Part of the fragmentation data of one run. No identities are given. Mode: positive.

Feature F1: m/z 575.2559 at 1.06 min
mass=216.123 | height=100
mass=234.133 | height=62
mass=396.188 | height=25
mass=232.116 | height=20
mass=557.252 | height=16
mass=217.128 | height=14
mass=539.247 | height=10
mass=235.134 | height=10
mass=378.177 | height=9
mass=214.106 | height=7
mass=540.238 | height=6
mass=558.255 | height=6
mass=198.112 | height=5
mass=503.220 | height=5
mass=389.193 | height=5
mass=437.210 | height=4
mass=306.121 | height=4
mass=521.239 | height=4

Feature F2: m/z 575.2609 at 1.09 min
mass=216.122 | height=100
mass=234.133 | height=73
mass=575.267 | height=41
mass=396.183 | height=22
mass=232.118 | height=16
mass=539.247 | height=13
mass=217.127 | height=13
mass=557.252 | height=13
mass=378.176 | height=11
mass=235.135 | height=9
mass=198.114 | height=6
mass=558.263 | height=6
mass=214.108 | height=5
mass=521.239 | height=5
mass=437.216 | height=3
mass=397.189 | height=3
mass=503.217 | height=3

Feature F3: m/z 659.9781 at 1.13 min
mass=242.924 | height=100
mass=226.950 | height=69
mass=316.869 | height=63
mass=122.926 | height=43
mass=258.902 | height=36
mass=248.878 | height=35
mass=384.860 | height=24
mass=174.937 | height=24
mass=106.950 | height=23
mass=657.281 | height=23
mass=260.901 | height=22
mass=310.917 | height=22
mass=207.048 | height=21
mass=322.828 | height=20
mass=244.923 | height=19
mass=250.881 | height=17
mass=326.882 | height=16
mass=446.879 | height=16
mass=300.896 | height=16
mass=378.899 | height=16
mass=180.893 | height=15
mass=362.929 | height=14
mass=158.964 | height=14
mass=658.285 | height=14
mass=430.913 | height=12
mass=98.920 | height=12
mass=274.881 | height=11
mass=368.886 | height=11

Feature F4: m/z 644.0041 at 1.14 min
mass=242.926 | height=100
mass=122.924 | height=96
mass=226.951 | height=70
mass=190.910 | height=47
mass=258.896 | height=46
mass=232.911 | height=46
mass=300.893 | height=46
mass=207.054 | height=38
mass=332.841 | height=25
mass=316.866 | height=23
mass=164.915 | height=22
mass=106.949 | height=21
mass=394.878 | height=20
mass=244.929 | height=20
mass=378.902 | height=19
mass=343.032 | height=17
mass=362.937 | height=16
mass=368.887 | height=16
mass=158.961 | height=14
mass=401.214 | height=14
mass=520.840 | height=12
mass=436.865 | height=12
mass=641.284 | height=12
mass=521.234 | height=11
mass=114.886 | height=10
mass=261.900 | height=10
mass=223.014 | height=10
mass=259.910 | height=9

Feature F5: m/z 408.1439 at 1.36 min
mass=408.146 | height=100
mass=288.104 | height=21
mass=244.077 | height=21
mass=246.092 | height=19
mass=143.032 | height=11
mass=245.087 | height=10
mass=324.191 | height=10
mass=122.925 | height=10
mass=225.122 | height=7
mass=187.056 | height=7
mass=322.178 | height=6
mass=318.114 | height=5
mass=247.097 | height=4
mass=168.061 | height=4
mass=235.121 | height=3
mass=128.068 | height=3
mass=294.166 | height=3
mass=270.094 | height=3
mass=372.132 | height=3
mass=244.164 | height=3
mass=210.070 | height=3
mass=198.074 | height=3
mass=126.052 | height=3
mass=240.083 | height=3
mass=255.130 | height=3
mass=224.089 | height=2
mass=209.129 | height=2
mass=130.083 | height=2

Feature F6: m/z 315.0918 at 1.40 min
mass=315.094 | height=100
mass=142.085 | height=19
mass=110.072 | height=18
mass=167.114 | height=18
mass=225.125 | height=18
mass=195.100 | height=18
mass=126.088 | height=16
mass=196.104 | height=16
mass=112.039 | height=15
mass=210.110 | height=15
mass=143.056 | height=15
mass=252.124 | height=14
mass=180.096 | height=14
mass=194.115 | height=13
mass=212.123 | height=13
mass=163.100 | height=12
mass=128.069 | height=12
mass=192.096 | height=12
mass=147.058 | height=12
mass=96.078 | height=12
mass=173.101 | height=11
mass=262.115 | height=11
mass=152.106 | height=10
mass=179.116 | height=10
mass=126.055 | height=10
mass=272.114 | height=10
mass=204.099 | height=10
mass=288.105 | height=10

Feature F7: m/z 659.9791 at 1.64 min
mass=641.259 | height=100
mass=189.087 | height=98
mass=605.238 | height=77
mass=623.247 | height=74
mass=525.223 | height=26
mass=640.269 | height=22
mass=274.128 | height=21
mass=642.266 | height=20
mass=624.249 | height=20
mass=604.247 | height=19
mass=317.141 | height=19
mass=606.241 | height=19
mass=479.039 | height=18
mass=587.227 | height=16
mass=230.139 | height=14
mass=561.245 | height=14
mass=543.237 | height=14
mass=212.126 | height=13
mass=622.252 | height=13
mass=190.092 | height=13
mass=272.131 | height=12
mass=461.197 | height=11
mass=625.242 | height=11
mass=350.119 | height=9
mass=643.264 | height=9
mass=191.066 | height=9
mass=228.122 | height=9
mass=418.192 | height=8

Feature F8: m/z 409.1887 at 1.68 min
mass=409.191 | height=100
mass=247.142 | height=54
mass=242.105 | height=46
mass=198.113 | height=41
mass=180.100 | height=40
mass=202.118 | height=37
mass=216.123 | height=37
mass=118.089 | height=35
mass=150.091 | height=33
mass=391.170 | height=32
mass=225.123 | height=32
mass=260.109 | height=30
mass=327.154 | height=29
mass=303.118 | height=29
mass=324.193 | height=28
mass=229.154 | height=25
mass=232.116 | height=25
mass=186.123 | height=25
mass=255.137 | height=24
mass=214.106 | height=24
mass=128.070 | height=23
mass=209.091 | height=23
mass=373.158 | height=23
mass=230.119 | height=22
mass=193.099 | height=22
mass=393.177 | height=22
mass=227.143 | height=21
mass=354.206 | height=21

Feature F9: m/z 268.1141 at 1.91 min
mass=211.108 | height=100
mass=210.123 | height=74
mass=183.112 | height=57
mass=110.072 | height=43
mass=141.065 | height=21
mass=156.077 | height=17
mass=158.090 | height=14
mass=116.069 | height=13
mass=222.762 | height=11
mass=157.084 | height=11
mass=194.127 | height=11
mass=225.127 | height=10
mass=194.776 | height=10
mass=199.103 | height=10
mass=230.107 | height=10
mass=97.050 | height=9
mass=195.089 | height=9
mass=140.071 | height=9
mass=236.088 | height=8
mass=253.132 | height=8
mass=227.137 | height=8
mass=168.100 | height=8
mass=205.079 | height=8
mass=184.096 | height=8
mass=98.978 | height=8
mass=148.071 | height=8
mass=232.075 | height=8
mass=165.101 | height=8

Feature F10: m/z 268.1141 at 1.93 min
mass=211.107 | height=100
mass=210.122 | height=53
mass=183.114 | height=28
mass=156.076 | height=17
mass=110.068 | height=10
mass=164.119 | height=9
mass=253.130 | height=8
mass=228.135 | height=8
mass=222.071 | height=6
mass=225.120 | height=6
mass=212.105 | height=6
mass=171.098 | height=6
mass=203.790 | height=6
mass=165.098 | height=6
mass=193.094 | height=6
mass=214.128 | height=5
mass=187.068 | height=5
mass=183.090 | height=5
mass=97.061 | height=5
mass=166.091 | height=5
mass=97.028 | height=5
mass=185.106 | height=5
mass=98.058 | height=5
mass=236.098 | height=5
mass=170.105 | height=4
mass=173.097 | height=4
mass=130.078 | height=4
mass=197.103 | height=4

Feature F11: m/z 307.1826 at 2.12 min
mass=223.143 | height=100
mass=225.122 | height=26
mass=176.104 | height=24
mass=224.145 | height=21
mass=253.156 | height=21
mass=164.106 | height=20
mass=289.140 | height=16
mass=243.132 | height=15
mass=289.175 | height=9
mass=126.091 | height=8
mass=198.112 | height=8
mass=212.128 | height=8
mass=137.067 | height=7
mass=145.133 | height=7
mass=156.062 | height=7
mass=216.123 | height=7
mass=128.107 | height=7
mass=127.045 | height=6
mass=227.129 | height=6
mass=227.101 | height=6
mass=235.144 | height=6
mass=157.135 | height=6
mass=134.087 | height=5
mass=124.077 | height=5
mass=95.048 | height=5
mass=110.070 | height=5
mass=211.147 | height=5
mass=130.084 | height=5

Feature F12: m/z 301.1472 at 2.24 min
mass=127.086 | height=100
mass=155.082 | height=42
mass=141.104 | height=31
mass=169.097 | height=23
mass=244.128 | height=19
mass=156.081 | height=12
mass=128.088 | height=12
mass=207.098 | height=8
mass=121.015 | height=7
mass=222.132 | height=7
mass=285.114 | height=7
mass=112.085 | height=6
mass=197.092 | height=6
mass=126.110 | height=6
mass=147.113 | height=6
mass=254.112 | height=5
mass=226.123 | height=5
mass=128.069 | height=5
mass=133.103 | height=5
mass=183.963 | height=5
mass=197.025 | height=5
mass=130.050 | height=5
mass=276.170 | height=5
mass=212.103 | height=5
mass=243.090 | height=5
mass=264.082 | height=5
mass=123.117 | height=5
mass=110.053 | height=5

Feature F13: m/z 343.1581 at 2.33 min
mass=127.086 | height=100
mass=152.057 | height=61
mass=189.089 | height=48
mass=155.084 | height=29
mass=100.025 | height=25
mass=110.067 | height=19
mass=208.112 | height=14
mass=140.073 | height=13
mass=246.133 | height=13
mass=147.112 | height=13
mass=222.122 | height=12
mass=286.146 | height=11
mass=162.019 | height=10
mass=112.086 | height=10
mass=166.092 | height=10
mass=110.037 | height=9
mass=158.092 | height=9
mass=179.053 | height=9
mass=128.091 | height=9
mass=210.107 | height=9
mass=181.099 | height=9
mass=268.131 | height=9
mass=169.107 | height=9
mass=273.165 | height=8
mass=223.114 | height=8
mass=143.070 | height=8
mass=108.078 | height=7
mass=155.119 | height=7

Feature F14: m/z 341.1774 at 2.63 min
mass=244.130 | height=100
mass=147.078 | height=36
mass=199.108 | height=15
mass=195.084 | height=12
mass=227.100 | height=11
mass=195.112 | height=9
mass=186.078 | height=9
mass=180.073 | height=8
mass=127.086 | height=8
mass=245.127 | height=8
mass=265.126 | height=7
mass=149.083 | height=6
mass=267.108 | height=6
mass=258.094 | height=6
mass=225.126 | height=6
mass=173.113 | height=6
mass=130.053 | height=6
mass=154.103 | height=6
mass=302.130 | height=6
mass=195.061 | height=5
mass=100.050 | height=5
mass=162.055 | height=5
mass=255.104 | height=5
mass=107.048 | height=5
mass=268.119 | height=5
mass=204.098 | height=5
mass=184.958 | height=5
mass=208.070 | height=5

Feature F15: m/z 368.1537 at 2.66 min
mass=350.148 | height=100
mass=332.137 | height=57
mass=188.093 | height=53
mass=170.081 | height=30
mass=234.100 | height=24
mass=283.092 | height=24
mass=194.044 | height=24
mass=269.118 | height=23
mass=239.105 | height=23
mass=97.027 | height=23
mass=150.051 | height=21
mass=351.148 | height=21
mass=150.090 | height=21
mass=152.066 | height=20
mass=244.080 | height=20
mass=206.104 | height=19
mass=198.106 | height=19
mass=111.041 | height=16
mass=172.089 | height=16
mass=159.077 | height=15
mass=172.058 | height=15
mass=216.119 | height=14
mass=154.050 | height=14
mass=331.122 | height=14
mass=212.102 | height=14
mass=166.050 | height=13
mass=284.099 | height=12
mass=169.056 | height=12

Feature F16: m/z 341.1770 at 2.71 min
mass=244.129 | height=100
mass=256.083 | height=42
mass=190.071 | height=34
mass=147.078 | height=29
mass=172.059 | height=26
mass=130.048 | height=24
mass=304.102 | height=23
mass=322.109 | height=23
mass=144.064 | height=20
mass=341.182 | height=17
mass=258.092 | height=15
mass=227.104 | height=14
mass=178.071 | height=14
mass=286.095 | height=12
mass=210.076 | height=11
mass=170.076 | height=11
mass=126.058 | height=10
mass=189.089 | height=10
mass=127.087 | height=10
mass=132.064 | height=9
mass=154.048 | height=8
mass=245.129 | height=8
mass=161.071 | height=8
mass=114.055 | height=8
mass=179.115 | height=7
mass=110.068 | height=7
mass=323.112 | height=7
mass=276.107 | height=7

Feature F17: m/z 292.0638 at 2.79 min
mass=128.034 | height=100
mass=154.050 | height=61
mass=182.042 | height=56
mass=210.042 | height=37
mass=136.038 | height=27
mass=100.039 | height=27
mass=256.047 | height=24
mass=110.063 | height=21
mass=200.056 | height=20
mass=228.123 | height=16
mass=129.104 | height=15
mass=183.051 | height=15
mass=126.053 | height=14
mass=183.027 | height=14
mass=164.033 | height=12
mass=158.081 | height=12
mass=228.051 | height=11
mass=256.119 | height=11
mass=184.058 | height=10
mass=172.055 | height=10
mass=136.064 | height=10
mass=113.032 | height=10
mass=225.118 | height=9
mass=114.089 | height=9
mass=166.052 | height=9
mass=167.088 | height=9
mass=169.042 | height=9
mass=273.045 | height=9

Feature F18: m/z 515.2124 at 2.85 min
mass=386.174 | height=100
mass=311.142 | height=98
mass=155.040 | height=96
mass=205.083 | height=68
mass=269.075 | height=65
mass=172.067 | height=63
mass=294.115 | height=48
mass=197.100 | height=42
mass=274.085 | height=40
mass=329.146 | height=39
mass=379.155 | height=38
mass=187.067 | height=36
mass=154.048 | height=33
mass=351.149 | height=33
mass=413.128 | height=33
mass=317.202 | height=31
mass=112.047 | height=31
mass=442.699 | height=31
mass=317.122 | height=29
mass=333.121 | height=29
mass=340.146 | height=29
mass=213.050 | height=29
mass=138.056 | height=29
mass=212.098 | height=29
mass=449.206 | height=28
mass=180.071 | height=27
mass=461.140 | height=27
mass=461.214 | height=27

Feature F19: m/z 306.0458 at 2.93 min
mass=112.051 | height=100
mass=223.143 | height=24
mass=113.054 | height=10
mass=178.056 | height=7
mass=124.074 | height=6
mass=164.106 | height=5
mass=116.071 | height=4
mass=268.114 | height=4
mass=162.080 | height=4
mass=168.106 | height=4
mass=161.077 | height=4
mass=287.147 | height=4
mass=137.065 | height=4
mass=98.981 | height=4
mass=129.104 | height=4
mass=182.081 | height=4
mass=130.041 | height=4
mass=214.086 | height=4
mass=123.941 | height=3
mass=193.136 | height=3
mass=111.069 | height=3
mass=228.112 | height=3
mass=183.111 | height=3
mass=193.104 | height=3
mass=155.094 | height=3
mass=102.056 | height=3

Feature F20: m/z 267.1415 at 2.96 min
mass=211.107 | height=100
mass=210.123 | height=10
mass=183.111 | height=8
mass=253.126 | height=5
mass=165.104 | height=4
mass=141.065 | height=4

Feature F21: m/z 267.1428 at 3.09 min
mass=122.071 | height=100
mass=123.077 | height=70
mass=267.144 | height=69
mass=237.139 | height=67
mass=209.139 | height=67
mass=211.111 | height=51
mass=239.153 | height=49
mass=110.068 | height=35
mass=139.098 | height=33
mass=124.084 | height=32
mass=165.106 | height=21
mass=137.085 | height=13
mass=153.066 | height=12
mass=128.069 | height=11
mass=193.110 | height=11
mass=148.078 | height=11
mass=225.121 | height=11
mass=196.099 | height=10
mass=149.084 | height=10
mass=193.088 | height=9
mass=226.112 | height=8
mass=122.102 | height=7
mass=138.068 | height=7
mass=192.115 | height=7
mass=188.091 | height=7
mass=155.074 | height=7
mass=141.062 | height=7
mass=222.128 | height=6

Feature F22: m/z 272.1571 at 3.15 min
mass=144.064 | height=100
mass=211.106 | height=79
mass=116.068 | height=26
mass=141.063 | height=26
mass=169.132 | height=25
mass=212.115 | height=24
mass=270.149 | height=15
mass=154.048 | height=15
mass=110.070 | height=14
mass=209.129 | height=11
mass=175.116 | height=10
mass=111.076 | height=10
mass=148.037 | height=9
mass=183.111 | height=9
mass=227.141 | height=8
mass=165.101 | height=8
mass=99.056 | height=8
mass=194.113 | height=8
mass=148.084 | height=8
mass=155.029 | height=8
mass=210.117 | height=7
mass=272.155 | height=7
mass=166.102 | height=7
mass=179.087 | height=7
mass=194.077 | height=7
mass=222.117 | height=6
mass=127.036 | height=6
mass=144.115 | height=6

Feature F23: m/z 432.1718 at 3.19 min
mass=189.086 | height=100
mass=173.055 | height=23
mass=387.197 | height=13
mass=145.060 | height=11
mass=231.094 | height=9
mass=286.145 | height=7
mass=127.081 | height=7
mass=260.124 | height=7
mass=325.145 | height=7
mass=210.116 | height=7
mass=181.094 | height=6
mass=341.172 | height=6
mass=371.170 | height=6
mass=396.210 | height=6
mass=258.157 | height=6
mass=115.086 | height=5
mass=286.089 | height=5
mass=226.115 | height=5
mass=244.970 | height=5
mass=190.085 | height=5
mass=130.122 | height=5
mass=190.773 | height=5
mass=344.184 | height=5
mass=285.108 | height=5
mass=171.072 | height=5
mass=275.173 | height=5
mass=334.054 | height=5
mass=352.161 | height=5

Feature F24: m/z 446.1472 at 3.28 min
mass=152.055 | height=100
mass=314.110 | height=61
mass=194.067 | height=40
mass=278.091 | height=24
mass=234.998 | height=16
mass=296.102 | height=11
mass=315.111 | height=11
mass=153.056 | height=10
mass=176.058 | height=10
mass=164.056 | height=10
mass=153.038 | height=8
mass=260.075 | height=8
mass=227.078 | height=7
mass=331.206 | height=7
mass=230.069 | height=7
mass=134.039 | height=7
mass=372.174 | height=6
mass=427.203 | height=6
mass=235.094 | height=6
mass=248.063 | height=6
mass=232.077 | height=5
mass=231.093 | height=5
mass=215.139 | height=5
mass=261.043 | height=5
mass=279.090 | height=5
mass=205.075 | height=5
mass=178.063 | height=5
mass=358.161 | height=5

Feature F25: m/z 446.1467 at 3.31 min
mass=152.056 | height=100
mass=194.069 | height=33
mass=314.109 | height=28
mass=278.092 | height=16
mass=176.056 | height=15
mass=260.071 | height=8
mass=153.046 | height=8
mass=115.105 | height=8
mass=235.000 | height=7
mass=215.099 | height=7
mass=164.060 | height=7
mass=214.069 | height=7
mass=177.058 | height=7
mass=296.105 | height=7
mass=318.126 | height=6
mass=248.070 | height=6
mass=235.108 | height=6
mass=154.062 | height=6
mass=315.093 | height=6
mass=340.188 | height=5
mass=346.037 | height=5
mass=133.054 | height=5
mass=365.033 | height=5
mass=431.176 | height=5
mass=135.025 | height=5
mass=350.125 | height=5
mass=137.034 | height=5
mass=268.113 | height=5

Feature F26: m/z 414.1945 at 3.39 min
mass=244.126 | height=100
mass=301.145 | height=28
mass=127.087 | height=26
mass=286.136 | height=25
mass=155.079 | height=22
mass=189.087 | height=20
mass=211.106 | height=15
mass=143.078 | height=12
mass=227.105 | height=11
mass=169.094 | height=10
mass=226.110 | height=10
mass=128.070 | height=9
mass=171.116 | height=9
mass=217.116 | height=9
mass=316.164 | height=8
mass=183.109 | height=8
mass=195.078 | height=8
mass=341.174 | height=8
mass=118.085 | height=8
mass=157.921 | height=7
mass=164.042 | height=7
mass=367.668 | height=7
mass=177.069 | height=7
mass=141.108 | height=7
mass=173.091 | height=7
mass=270.155 | height=7
mass=134.071 | height=7
mass=305.135 | height=7

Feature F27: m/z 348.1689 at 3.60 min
mass=152.056 | height=100
mass=153.058 | height=18
mass=153.039 | height=15
mass=110.033 | height=9
mass=249.074 | height=8
mass=215.118 | height=8
mass=322.181 | height=8
mass=173.123 | height=7
mass=313.112 | height=7
mass=127.087 | height=6
mass=144.062 | height=6
mass=166.082 | height=6
mass=333.107 | height=6
mass=230.064 | height=5
mass=181.091 | height=5
mass=175.103 | height=5
mass=169.093 | height=5
mass=151.874 | height=5
mass=159.086 | height=5
mass=283.099 | height=5
mass=341.161 | height=5
mass=239.115 | height=5
mass=135.071 | height=4
mass=200.065 | height=4
mass=273.150 | height=4
mass=129.167 | height=4
mass=135.030 | height=4
mass=137.035 | height=4

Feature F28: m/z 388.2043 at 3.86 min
mass=304.166 | height=100
mass=179.117 | height=98
mass=207.112 | height=62
mass=209.127 | height=50
mass=180.124 | height=19
mass=125.070 | height=18
mass=334.181 | height=13
mass=352.191 | height=8
mass=305.168 | height=8
mass=316.170 | height=8
mass=208.117 | height=7
mass=353.182 | height=6
mass=227.159 | height=6
mass=370.204 | height=6
mass=181.136 | height=6
mass=226.152 | height=6
mass=150.090 | height=5
mass=192.101 | height=5
mass=228.122 | height=5
mass=153.067 | height=5
mass=219.138 | height=5
mass=116.071 | height=5
mass=184.097 | height=5
mass=306.178 | height=5
mass=304.072 | height=4
mass=322.143 | height=4
mass=313.065 | height=4
mass=259.148 | height=4

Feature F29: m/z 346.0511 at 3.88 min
mass=152.056 | height=100
mass=153.054 | height=21
mass=135.029 | height=15
mass=187.116 | height=9
mass=127.081 | height=7
mass=175.112 | height=7
mass=141.100 | height=6
mass=173.135 | height=5
mass=131.051 | height=5
mass=191.114 | height=5
mass=158.096 | height=5
mass=195.074 | height=4
mass=152.126 | height=4
mass=124.040 | height=4
mass=294.155 | height=4
mass=226.152 | height=4
mass=170.165 | height=4
mass=195.115 | height=4
mass=204.090 | height=4
mass=167.085 | height=4
mass=225.130 | height=4
mass=318.152 | height=4
mass=98.985 | height=4
mass=168.024 | height=3
mass=266.139 | height=3
mass=128.070 | height=3
mass=294.033 | height=3
mass=234.034 | height=3

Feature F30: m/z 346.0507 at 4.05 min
mass=152.057 | height=100
mass=153.041 | height=16
mass=135.029 | height=13
mass=98.985 | height=6
mass=175.120 | height=5
mass=201.127 | height=4
mass=256.127 | height=4
mass=224.107 | height=4
mass=317.154 | height=4
mass=115.093 | height=3
mass=120.082 | height=3
mass=176.110 | height=3
mass=110.069 | height=3
mass=195.104 | height=3
mass=272.175 | height=3
mass=152.020 | height=3
mass=192.106 | height=3
mass=189.111 | height=3

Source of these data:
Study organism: Colostethus panamansis
MS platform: maXis
Setting: ventral skin
Medium: R2A broth
Extract: ethyl acetate
Dataset: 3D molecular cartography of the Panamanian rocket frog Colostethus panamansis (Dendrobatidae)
